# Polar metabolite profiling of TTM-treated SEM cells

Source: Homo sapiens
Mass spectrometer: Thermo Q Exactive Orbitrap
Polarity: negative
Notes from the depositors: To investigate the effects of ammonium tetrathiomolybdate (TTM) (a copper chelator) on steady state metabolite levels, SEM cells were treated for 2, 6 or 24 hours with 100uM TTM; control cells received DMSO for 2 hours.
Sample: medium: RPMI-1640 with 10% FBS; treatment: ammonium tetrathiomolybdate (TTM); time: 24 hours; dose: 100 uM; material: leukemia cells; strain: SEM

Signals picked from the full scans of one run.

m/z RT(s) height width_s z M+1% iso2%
123.008 207 8.4e6 22 1 10 -
136.004 207 5.6e6 28 - - -
142.963 208 1.2e7 25 - - -
212.964 208 4.1e6 30 2 16 -
822.911 209 2.0e7 17 1 37 -
294.960 209 7.2e6 26 - - -
156.958 209 7.1e6 29 - - -
139.989 209 6.3e6 6 - - -
426.906 209 5.5e6 25 - - -
153.992 212 1.1e7 21 - - -
94.980 213 8.5e6 13 - - -
145.014 213 8.1e6 10 - - -
824.908 214 5.8e6 16 1 28 -
139.989 215 1.3e7 6 - - -
122.991 216 5.1e7 11 - - -
145.014 218 6.2e6 15 - - -
139.989 220 1.9e7 5 - - -
124.994 220 1.4e7 102 - - -
110.991 222 6.0e7 26 - - -
117.019 222 4.4e6 13 - - -
257.992 223 9.2e6 17 - - -
122.991 226 6.3e7 9 - - -
394.986 226 1.1e7 15 - - -
139.989 228 2.5e7 8 - - -
151.981 228 9.2e6 31 - - -
394.992 229 1.8e7 23 - - -
812.920 229 3.8e6 45 - - -
257.995 231 2.2e7 24 - - -
107.991 231 1.6e7 93 - - -
215.994 231 8.7e6 78 - - -
152.989 235 2.4e8 106 1 5 -
87.885 236 1.5e7 20 - - -
174.983 236 6.9e6 16 - - -
394.930 237 8.3e6 21 - - -
257.959 238 4.4e6 25 - - -
139.989 239 3.1e7 11 - - -
122.991 240 7.4e7 22 - - -
352.980 240 5.7e6 80 - - -
307.003 240 3.8e6 7 - - -
261.980 242 3.4e7 84 1 8 -
257.970 242 2.9e7 80 - - -
164.017 242 5.9e6 51 - - -
232.973 243 3.6e7 86 - - -
257.999 243 9.3e6 49 - - -
260.968 243 3.9e6 23 - - -
168.984 244 1.6e7 106 - - -
232.992 244 4.9e6 42 - - -
261.973 244 4.2e6 14 - - -
206.989 244 3.9e6 28 - - -
112.986 245 4.3e6 70 - - -
217.986 246 1.8e7 77 - - -
305.969 246 7.3e6 54 - - -
151.981 246 6.9e6 6 - - -
262.988 246 4.5e6 16 - - -
234.984 246 4.5e6 79 - - -
228.996 246 4.3e6 39 - - -
274.979 247 1.1e7 80 - - -
306.966 247 5.7e6 37 - - -
154.996 247 4.0e6 55 - - -
275.979 249 8.1e7 86 - - -
172.022 249 1.5e7 78 - - -
171.014 249 7.9e6 74 - - -
257.871 249 4.3e6 10 - - -
197.982 249 4.0e6 9 - - -
258.092 249 3.8e6 29 - - -
122.991 250 8.3e7 23 - - -
139.989 250 3.2e7 16 1 9 -
154.984 251 1.2e7 77 - - -
207.982 251 3.8e6 36 - - -
232.985 252 4.9e6 17 - - -
156.001 255 3.6e6 7 - - -
303.974 257 6.2e7 86 1 17 -
233.981 257 3.0e7 82 - - -
257.981 258 3.6e9 86 1 13 9
229.986 258 3.0e8 87 - - -
273.976 258 7.1e7 86 - - -
260.987 258 3.6e7 85 1 9 -
213.991 258 2.3e7 82 - - -
199.009 258 2.2e7 85 1 22 -
245.981 258 1.5e7 84 - - -
216.978 258 1.2e7 82 - - -
230.981 258 1.1e7 85 - - -
352.970 259 2.9e7 87 - - -
135.986 259 9.4e6 100 - - -
257.959 261 5.6e6 10 - - -
139.023 261 3.8e6 69 - - -
138.988 265 6.8e6 63 - - -
139.989 266 3.1e7 16 - - -
197.976 266 8.7e6 32 - - -
196.978 267 6.4e7 85 1 6 -
275.972 267 7.2e6 75 - - -
398.966 268 8.9e6 84 - - -
201.020 269 5.8e6 11 - - -
154.996 269 4.9e6 33 - - -
106.996 270 1.2e7 84 - - -
201.991 270 9.8e6 78 - - -
234.969 270 4.0e6 69 - - -
122.991 272 7.2e7 41 - - -
230.989 272 3.7e7 86 - - -
257.995 272 2.7e7 51 - - -
